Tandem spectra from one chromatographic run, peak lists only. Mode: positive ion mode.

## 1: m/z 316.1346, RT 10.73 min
89.031 / 8
91.047 / 16
95.047 / 5
97.967 / 5
102.043 / 8
103.049 / 100
104.052 / 13
106.067 / 10
108.039 / 15
109.053 / 8
117.034 / 12
124.062 / 5
130.060 / 15
131.057 / 5
133.034 / 8
225.099 / 6
241.130 / 4
243.155 / 6
253.099 / 85
254.106 / 29
264.109 / 4
266.092 / 6
268.112 / 7
269.130 / 10
270.148 / 18
271.101 / 20
272.133 / 7
273.132 / 5
276.171 / 19
288.149 / 7
296.120 / 5
297.125 / 27
298.118 / 26
299.098 / 31
300.141 / 11
314.165 / 16

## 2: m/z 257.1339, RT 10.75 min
91.048 / 87
92.052 / 12
94.020 / 13
96.042 / 100
97.035 / 18
99.024 / 6
100.015 / 10
103.052 / 42
105.066 / 9
106.028 / 11
107.054 / 32
108.053 / 9
110.026 / 15
111.054 / 18
113.029 / 10
115.051 / 20
117.116 / 5
118.058 / 15
118.843 / 6
121.076 / 3
126.024 / 10
128.060 / 11
129.054 / 8
131.084 / 10
137.067 / 33
140.066 / 7
143.075 / 11
149.118 / 6
156.033 / 4
171.149 / 5
201.119 / 3
229.132 / 19
230.164 / 8
239.037 / 6
255.096 / 8

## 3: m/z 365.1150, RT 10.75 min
93.062 / 5
97.061 / 6
103.051 / 9
105.068 / 64
106.065 / 15
108.039 / 5
120.079 / 9
249.094 / 4
264.152 / 4
268.101 / 4
270.065 / 4
275.160 / 5
279.089 / 6
288.117 / 7
289.112 / 6
292.177 / 5
293.212 / 6
300.101 / 5
303.116 / 4
305.113 / 5
306.107 / 6
306.236 / 5
307.166 / 8
308.110 / 4
311.229 / 4
319.125 / 5
322.170 / 4
335.115 / 4
345.139 / 6
346.174 / 8
347.167 / 5
348.141 / 4
357.162 / 4
362.974 / 4
363.181 / 16
365.114 / 100

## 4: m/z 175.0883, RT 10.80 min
91.894 / 8
92.055 / 23
93.047 / 10
103.049 / 39
104.044 / 58
105.049 / 42
117.058 / 16
118.059 / 65
131.059 / 18
132.065 / 91
133.050 / 20
145.081 / 20
146.095 / 14
148.087 / 23
157.052 / 20
159.045 / 17
175.085 / 100

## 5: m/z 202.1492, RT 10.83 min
67.057 / 5
86.092 / 20
90.033 / 22
92.055 / 34
95.052 / 100
96.064 / 33
102.050 / 25
103.043 / 48
104.043 / 36
105.061 / 47
109.880 / 6
111.044 / 30
117.052 / 25
118.097 / 19
132.102 / 81
134.084 / 27
152.056 / 21

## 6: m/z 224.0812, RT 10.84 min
89.047 / 14
90.044 / 4
91.049 / 3
94.063 / 5
96.996 / 4
98.055 / 5
101.098 / 9
103.050 / 37
104.058 / 8
105.067 / 100
106.074 / 7
107.071 / 9
108.070 / 4
109.007 / 5
116.044 / 9
117.081 / 8
120.068 / 4
122.089 / 11
126.088 / 5
132.061 / 7
133.084 / 4
134.085 / 8
147.070 / 4
148.076 / 5
149.101 / 7
151.042 / 4
165.081 / 4

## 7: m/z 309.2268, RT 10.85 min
91.047 / 5
94.023 / 19
99.023 / 5
103.049 / 60
105.066 / 14
106.069 / 7
107.063 / 14
109.040 / 4
110.058 / 6
113.026 / 20
119.045 / 4
120.078 / 85
121.068 / 6
122.049 / 4
126.036 / 9
130.094 / 5
144.051 / 12
151.082 / 4
159.061 / 5
162.080 / 11
168.057 / 5
265.111 / 5
265.238 / 6
272.203 / 5
273.175 / 8
275.075 / 5
275.182 / 6
280.126 / 6
281.120 / 4
290.103 / 5
290.211 / 25
291.186 / 14
292.152 / 100
293.155 / 20
301.088 / 4
307.136 / 11

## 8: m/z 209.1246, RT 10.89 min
91.048 / 4
92.053 / 6
94.060 / 3
98.052 / 5
103.051 / 20
105.067 / 100
106.072 / 7
107.067 / 6
108.048 / 6
111.047 / 6
115.050 / 13
121.070 / 5
122.089 / 12
136.087 / 5
162.122 / 4
165.165 / 3

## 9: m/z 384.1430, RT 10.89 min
98.979 / 2
105.069 / 14
120.044 / 4
124.063 / 2
126.086 / 2
254.089 / 3
262.088 / 2
265.126 / 2
266.089 / 3
276.097 / 3
278.083 / 4
279.084 / 3
279.165 / 2
282.075 / 2
288.098 / 2
288.205 / 2
298.152 / 2
306.069 / 3
318.110 / 2
319.104 / 2
336.144 / 2
337.120 / 2
338.121 / 4
339.205 / 2
348.124 / 4
350.138 / 3
358.139 / 2
364.076 / 2
364.189 / 2
366.136 / 25
367.123 / 4
367.215 / 3
368.137 / 5
369.128 / 3
382.135 / 7
384.142 / 100

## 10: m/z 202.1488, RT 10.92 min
86.087 / 32
95.058 / 22
104.060 / 23
105.066 / 30
105.856 / 8
107.086 / 16
109.099 / 24
115.058 / 26
124.085 / 16
130.053 / 19
132.095 / 100

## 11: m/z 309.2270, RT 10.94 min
91.048 / 7
93.060 / 5
97.056 / 6
102.044 / 5
103.045 / 17
105.076 / 8
106.059 / 10
107.066 / 14
109.062 / 5
116.047 / 8
117.088 / 10
119.078 / 7
120.076 / 32
123.070 / 5
136.075 / 8
140.083 / 5
144.044 / 7
159.080 / 5
195.095 / 4
261.098 / 4
264.098 / 7
265.088 / 6
273.182 / 10
275.210 / 4
278.122 / 5
280.132 / 12
282.212 / 6
290.074 / 20
290.215 / 100
291.075 / 9
291.204 / 24
292.167 / 10
293.154 / 13
293.215 / 12
294.124 / 6
307.149 / 12

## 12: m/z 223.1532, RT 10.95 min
91.048 / 11
92.052 / 3
93.064 / 6
102.051 / 3
103.051 / 61
105.066 / 28
121.062 / 100
122.069 / 9

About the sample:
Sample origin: Niallia circulans
Mass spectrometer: micrOTOF-Q II
Preparation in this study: Cultivation in A1 liquid medium, ethyl acetate extraction, LC-MS on micrOTOF-Q II.
This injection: material: culture extract; medium: A1 liquid medium; extract: ethyl acetate
Dataset: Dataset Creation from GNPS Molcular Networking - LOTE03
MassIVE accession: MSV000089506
